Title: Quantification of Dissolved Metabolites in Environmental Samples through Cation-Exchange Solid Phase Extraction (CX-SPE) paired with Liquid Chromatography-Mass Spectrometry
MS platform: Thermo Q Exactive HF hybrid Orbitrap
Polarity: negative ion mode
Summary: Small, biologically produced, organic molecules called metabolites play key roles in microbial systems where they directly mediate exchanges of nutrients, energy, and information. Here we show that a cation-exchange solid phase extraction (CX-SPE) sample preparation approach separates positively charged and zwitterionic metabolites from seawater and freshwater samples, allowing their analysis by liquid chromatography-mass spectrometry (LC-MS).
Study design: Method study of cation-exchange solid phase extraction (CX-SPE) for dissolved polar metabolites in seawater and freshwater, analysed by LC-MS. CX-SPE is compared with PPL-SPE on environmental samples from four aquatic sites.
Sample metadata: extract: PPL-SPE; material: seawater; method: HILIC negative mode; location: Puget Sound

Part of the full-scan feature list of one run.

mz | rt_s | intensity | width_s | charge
204.089 | 834 | 8.9e4 | 9 | -
237.089 | 834 | 6.6e4 | 58 | -
176.057 | 834 | 5.7e4 | 8 | -
242.105 | 834 | 5.5e4 | 16 | -
162.030 | 834 | 5.4e4 | 12 | -
201.089 | 834 | 4.2e4 | 15 | -
212.131 | 835 | 6.4e4 | 14 | -
400.868 | 838 | 9.6e4 | 36 | -
66.009 | 843 | 3.4e5 | 6 | -
124.051 | 843 | 2.8e5 | 51 | -
69.008 | 843 | 1.3e5 | 5 | -
166.062 | 843 | 1.1e5 | 43 | -
104.024 | 843 | 9.2e4 | 4 | -
162.078 | 843 | 8.9e4 | 4 | -
193.073 | 843 | 7.9e4 | 15 | -
176.046 | 843 | 5.4e4 | 5 | -
224.094 | 843 | 5.0e4 | 20 | -
117.020 | 843 | 4.7e4 | 19 | -
158.054 | 843 | 4.6e4 | 13 | -
126.019 | 843 | 4.4e4 | 17 | -
119.035 | 843 | 4.3e4 | 35 | -
218.105 | 843 | 4.2e4 | 25 | -
149.035 | 843 | 4.0e4 | 15 | -
114.935 | 844 | 8.8e4 | 5 | -
129.030 | 844 | 8.3e4 | 180 | -
115.014 | 844 | 4.2e4 | 46 | -
141.000 | 845 | 1.4e5 | 17 | -
139.006 | 845 | 1.0e5 | 18 | -
246.930 | 846 | 6.4e4 | 79 | -
61.017 | 849 | 1.1e5 | 25 | -
114.935 | 849 | 7.5e4 | 7 | -
96.044 | 850 | 4.0e4 | 18 | -
122.035 | 851 | 3.1e5 | 11 | -
146.965 | 851 | 8.2e4 | 19 | -
241.084 | 851 | 5.4e4 | 116 | -
219.088 | 851 | 5.3e4 | 32 | -
140.965 | 851 | 4.9e4 | 21 | -
257.939 | 851 | 4.7e4 | 19 | -
240.089 | 851 | 4.6e4 | 26 | -
205.073 | 852 | 6.8e4 | 10 | -
61.115 | 853 | 1.3e5 | 7 | -
74.993 | 854 | 1.9e5 | 44 | -
149.008 | 854 | 1.7e5 | 28 | -
61.027 | 854 | 7.5e4 | 34 | -
140.046 | 855 | 7.9e4 | 12 | -
76.987 | 855 | 7.1e4 | 32 | -
212.132 | 857 | 6.6e4 | 26 | -
136.942 | 857 | 4.3e4 | 7 | -
122.035 | 858 | 3.2e5 | 8 | -
114.935 | 858 | 8.5e4 | 17 | -
189.040 | 858 | 7.9e4 | 13 | -
227.069 | 858 | 5.8e4 | 48 | -
132.039 | 858 | 4.0e4 | 57 | -
172.970 | 860 | 5.4e4 | 8 | -
61.115 | 861 | 1.3e5 | 8 | -
61.017 | 862 | 1.7e5 | 18 | -
166.957 | 862 | 1.4e5 | 202 | -
180.957 | 862 | 6.9e4 | 82 | -
125.899 | 862 | 6.2e4 | 16 | -
116.034 | 862 | 5.3e4 | 45 | -
149.035 | 863 | 4.0e4 | 23 | -
141.000 | 865 | 1.2e5 | 13 | -
61.002 | 868 | 6.5e4 | 6 | -
330.871 | 868 | 4.8e4 | 24 | -
313.931 | 869 | 4.2e4 | 40 | -
122.035 | 870 | 3.1e5 | 15 | -
61.016 | 870 | 1.7e5 | 4 | -
135.019 | 870 | 4.6e4 | 45 | -
227.071 | 871 | 4.9e4 | 9 | -
198.954 | 872 | 5.3e4 | 34 | -
288.950 | 873 | 2.4e5 | 18 | -
264.899 | 873 | 1.0e5 | 16 | -
139.006 | 873 | 9.0e4 | 34 | -
110.969 | 874 | 4.0e4 | 13 | -
224.906 | 875 | 1.6e5 | 18 | -
200.986 | 875 | 6.5e4 | 13 | -
61.005 | 880 | 5.6e4 | 13 | -
210.972 | 881 | 1.7e5 | 15 | -
260.874 | 881 | 1.4e5 | 12 | -
262.953 | 881 | 9.0e4 | 9 | -
217.072 | 881 | 5.7e4 | 24 | -
300.866 | 881 | 5.6e4 | 12 | -
94.040 | 881 | 4.9e4 | 24 | -
118.008 | 881 | 4.2e4 | 12 | -
270.939 | 882 | 1.7e5 | 5 | -
358.841 | 882 | 1.1e5 | 6 | -
243.088 | 882 | 1.0e5 | 7 | -
191.019 | 882 | 9.7e4 | 7 | -
456.808 | 882 | 9.0e4 | 7 | -
203.056 | 882 | 8.5e4 | 9 | -
107.037 | 882 | 6.7e4 | 8 | -
135.030 | 882 | 6.2e4 | 11 | -
125.023 | 882 | 5.8e4 | 7 | -
369.083 | 882 | 5.2e4 | 6 | -
380.823 | 882 | 4.8e4 | 8 | -
241.084 | 882 | 4.5e4 | 9 | -
270.926 | 883 | 2.6e5 | 5 | -
61.001 | 883 | 2.0e5 | 5 | -
61.115 | 883 | 1.5e5 | 11 | -
287.954 | 883 | 6.1e4 | 14 | -
137.046 | 883 | 5.7e4 | 5 | -
357.083 | 883 | 5.5e4 | 7 | -
180.077 | 883 | 5.3e4 | 9 | -
172.970 | 883 | 5.3e4 | 16 | -
136.942 | 883 | 4.3e4 | 17 | -
315.073 | 883 | 4.3e4 | 10 | -
153.030 | 883 | 4.0e4 | 12 | -
93.008 | 884 | 2.8e5 | 6 | -
138.970 | 884 | 2.4e5 | 10 | -
138.066 | 884 | 2.1e5 | 25 | -
113.035 | 884 | 1.2e5 | 50 | -
61.017 | 884 | 1.1e5 | 8 | -
160.062 | 884 | 8.8e4 | 25 | -
84.019 | 884 | 8.4e4 | 14 | -
132.019 | 884 | 6.1e4 | 9 | -
61.027 | 885 | 1.4e5 | 13 | -
227.068 | 885 | 1.1e5 | 15 | -
138.019 | 885 | 1.0e5 | 112 | -
175.936 | 885 | 9.3e4 | 12 | -
204.089 | 885 | 8.4e4 | 19 | -
169.051 | 885 | 8.1e4 | 15 | -
193.073 | 885 | 8.0e4 | 8 | -
648.901 | 885 | 6.2e4 | 13 | -
182.047 | 885 | 4.1e4 | 8 | -
236.884 | 886 | 2.4e5 | 8 | -
120.937 | 886 | 2.1e5 | 12 | -
210.059 | 886 | 2.1e5 | 20 | -
96.908 | 886 | 1.8e5 | 10 | -
211.073 | 886 | 5.8e4 | 10 | -
214.081 | 887 | 2.9e5 | 13 | -
176.916 | 887 | 2.7e5 | 9 | -
409.001 | 887 | 2.5e5 | 12 | -
93.033 | 887 | 2.0e5 | 31 | -
123.901 | 887 | 1.5e5 | 103 | -
111.019 | 887 | 1.5e5 | 25 | -
114.935 | 887 | 1.1e5 | 69 | -
165.077 | 887 | 1.1e5 | 24 | -
61.036 | 887 | 7.9e4 | 24 | -
88.003 | 887 | 6.7e4 | 6 | -
134.915 | 888 | 2.1e5 | 11 | -
218.905 | 888 | 1.9e5 | 14 | -
141.000 | 888 | 1.7e5 | 28 | -
133.040 | 888 | 1.7e5 | 24 | -
108.056 | 888 | 1.5e5 | 35 | -
101.060 | 888 | 1.4e5 | 633 | -
89.013 | 888 | 1.3e5 | 13 | -
76.003 | 888 | 1.2e5 | 19 | -
120.019 | 888 | 1.2e5 | 11 | -
176.997 | 888 | 9.9e4 | 10 | -
158.072 | 888 | 8.7e4 | 13 | -
117.019 | 888 | 8.7e4 | 25 | -
158.035 | 888 | 7.4e4 | 24 | -
115.014 | 888 | 6.8e4 | 9 | -
152.082 | 888 | 5.3e4 | 10 | -
189.041 | 888 | 5.0e4 | 11 | -
217.909 | 888 | 4.5e4 | 9 | -
95.951 | 889 | 2.7e5 | 12 | -
97.206 | 889 | 2.1e5 | 8 | -
96.713 | 889 | 2.0e5 | 10 | -
254.894 | 889 | 1.9e5 | 10 | -
69.008 | 889 | 1.8e5 | 12 | -
116.024 | 889 | 1.7e5 | 13 | -
314.877 | 889 | 1.7e5 | 12 | -
76.987 | 889 | 1.1e5 | 19 | -
164.046 | 889 | 1.1e5 | 21 | -
180.942 | 889 | 8.7e4 | 14 | -
232.883 | 889 | 8.4e4 | 11 | -
198.919 | 889 | 7.5e4 | 4 | -
125.899 | 889 | 6.9e4 | 45 | -
211.279 | 889 | 6.8e4 | 26 | -
212.875 | 889 | 6.4e4 | 31 | -
100.959 | 889 | 5.9e4 | 8 | -
135.019 | 889 | 5.9e4 | 21 | -
155.035 | 889 | 5.4e4 | 25 | -
95.060 | 889 | 4.9e4 | 17 | -
308.048 | 890 | 2.6e5 | 12 | -
136.939 | 890 | 2.2e5 | 14 | -
92.049 | 890 | 2.2e5 | 621 | -
216.897 | 890 | 1.0e5 | 10 | -
212.018 | 890 | 9.2e4 | 119 | -
684.971 | 890 | 9.1e4 | 12 | -
156.926 | 890 | 7.0e4 | 12 | -
138.984 | 891 | 1.0e5 | 19 | -
156.938 | 891 | 9.2e4 | 12 | -
283.629 | 891 | 7.7e4 | 452 | -
136.942 | 891 | 5.7e4 | 52 | -
198.927 | 891 | 4.2e4 | 5 | -
61.115 | 892 | 2.6e5 | 16 | -
492.880 | 892 | 7.3e4 | 17 | -
115.003 | 892 | 7.2e4 | 6 | -
206.163 | 892 | 6.2e4 | 20 | -
528.951 | 893 | 1.0e5 | 16 | -
283.638 | 893 | 8.7e4 | 748 | -
152.917 | 893 | 6.9e4 | 11 | -
111.008 | 893 | 4.7e4 | 12 | -
137.940 | 894 | 2.3e5 | 88 | -
176.933 | 894 | 1.1e5 | 14 | -
157.011 | 894 | 7.1e4 | 8 | -
151.070 | 894 | 4.5e4 | 28 | -
270.926 | 895 | 2.9e5 | 6 | -
